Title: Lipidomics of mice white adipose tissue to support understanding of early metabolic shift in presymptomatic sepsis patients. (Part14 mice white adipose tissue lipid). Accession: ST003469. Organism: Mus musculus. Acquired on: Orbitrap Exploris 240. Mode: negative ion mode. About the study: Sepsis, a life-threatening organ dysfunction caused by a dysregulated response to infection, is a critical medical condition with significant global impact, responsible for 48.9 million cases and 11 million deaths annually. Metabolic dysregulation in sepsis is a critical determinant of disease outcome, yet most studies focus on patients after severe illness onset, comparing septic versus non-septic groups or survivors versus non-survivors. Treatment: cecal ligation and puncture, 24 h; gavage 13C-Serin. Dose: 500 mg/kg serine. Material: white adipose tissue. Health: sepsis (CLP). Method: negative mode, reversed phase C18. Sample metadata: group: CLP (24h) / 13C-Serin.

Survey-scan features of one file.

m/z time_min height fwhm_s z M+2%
854.672 13.83 3.8e6 4 1 20
638.573 13.83 1.6e6 3 1 11
694.599 13.84 1.7e7 4 1 -
762.586 13.84 1.3e7 4 1 16
684.570 13.84 8.1e6 4 1 40
711.589 13.84 5.3e6 3 1 16
965.195 13.84 3.0e6 3 1 90
859.690 13.84 2.0e6 4 1 22
648.592 13.84 1.8e6 4 1 12
1236.145 13.84 1.6e6 3 1 67
886.654 13.84 1.4e6 5 1 17
750.586 13.84 1.4e6 5 1 -
682.600 13.84 1.4e6 7 - -
1056.245 13.84 1.3e6 3 1 59
1235.145 13.84 1.2e6 3 - -
1055.244 13.84 1.2e6 3 - -
828.656 13.85 2.3e6 5 1 18
736.570 13.85 1.9e6 4 1 10
668.583 13.85 1.9e6 4 1 13
776.602 13.86 2.2e6 5 1 -
708.615 13.87 2.9e6 5 1 -
698.585 13.87 1.5e6 5 1 -
690.604 13.89 3.6e6 4 1 14
680.575 13.89 1.1e6 4 1 32
710.586 13.90 1.4e6 4 - -
720.614 13.91 4.1e6 4 1 14
743.139 13.92 3.9e6 4 1 55
1056.245 13.92 3.1e6 3 1 56
965.194 13.92 3.0e6 4 1 98
1055.244 13.92 2.8e6 4 - -
202.079 13.92 2.3e6 4 1 -
1264.297 13.92 2.1e6 4 1 104
1336.197 13.92 2.0e6 5 1 -
1346.226 13.92 1.4e6 5 1 -
1247.309 13.94 3.2e7 4 1 -
223.028 13.94 9.9e6 4 - -
313.078 13.94 7.1e6 4 1 13
239.060 13.94 6.6e6 4 - -
1317.285 13.94 3.7e6 4 1 83
1239.279 13.94 3.6e6 4 1 61
845.675 13.94 2.7e6 5 1 24
1237.280 13.94 2.5e6 4 1 -
1328.167 13.94 2.5e6 5 1 86
1025.161 13.94 2.1e6 4 1 91
1315.295 13.94 1.7e6 4 1 -
297.047 13.94 1.7e6 3 1 12
1326.169 13.94 1.5e6 5 1 -
224.027 13.94 1.4e6 3 - -
1116.212 13.95 4.5e6 4 1 72
1115.211 13.95 3.8e6 5 - -
754.656 14.02 1.8e6 4 1 13
1055.245 14.03 3.8e6 4 1 99
965.195 14.03 2.9e6 5 1 88
1085.128 14.03 1.5e6 5 1 97
461.116 14.03 1.3e6 3 1 24
743.139 14.06 2.8e6 5 1 58
764.602 14.07 2.6e6 3 1 13
713.604 14.07 2.0e6 3 1 15
206.973 14.07 1.8e6 9 1 -
710.626 14.08 2.0e7 5 1 13
700.601 14.08 1.0e7 3 1 39
696.615 14.08 6.7e6 3 1 12
778.614 14.08 6.1e6 6 1 11
727.618 14.08 5.3e6 4 1 13
686.586 14.08 3.7e6 3 1 37
720.371 14.08 1.2e6 3 1 -
787.473 14.09 1.4e6 3 1 -
807.531 14.10 1.9e6 5 1 -
797.502 14.10 1.4e6 6 1 39
678.604 14.10 1.4e6 4 1 11
708.614 14.11 8.5e7 4 1 -
698.586 14.11 2.6e7 5 1 -
725.604 14.11 1.8e7 5 1 -
662.608 14.11 8.8e6 4 1 14
202.079 14.11 2.4e6 5 1 -
721.591 14.11 2.4e6 5 1 13
776.602 14.12 2.7e7 4 1 -
1116.212 14.12 2.9e6 6 1 58
1025.161 14.12 2.7e6 6 1 94
1115.211 14.12 2.4e6 6 - -
822.592 14.12 1.3e6 4 1 -
1372.232 14.12 1.1e6 3 1 64
682.599 14.14 1.0e7 4 1 14
750.586 14.14 4.5e6 4 1 12
672.570 14.14 3.2e6 4 1 32
842.672 14.14 1.2e6 5 1 18
722.630 14.14 1.2e6 4 1 -
636.593 14.14 1.1e6 4 - -
1085.128 14.15 1.3e6 4 1 102
734.630 14.19 1.8e6 4 1 -
862.654 14.20 2.3e6 6 1 -
1402.185 14.20 1.9e6 4 1 75
1321.328 14.21 2.5e7 4 1 -
223.028 14.21 8.4e6 4 - -
859.690 14.21 6.5e6 5 1 18
239.060 14.21 4.7e6 4 - -
313.078 14.21 3.8e6 4 1 14
1391.307 14.21 3.5e6 4 1 80
1312.300 14.21 2.4e6 4 1 -
1389.314 14.21 1.9e6 5 1 -
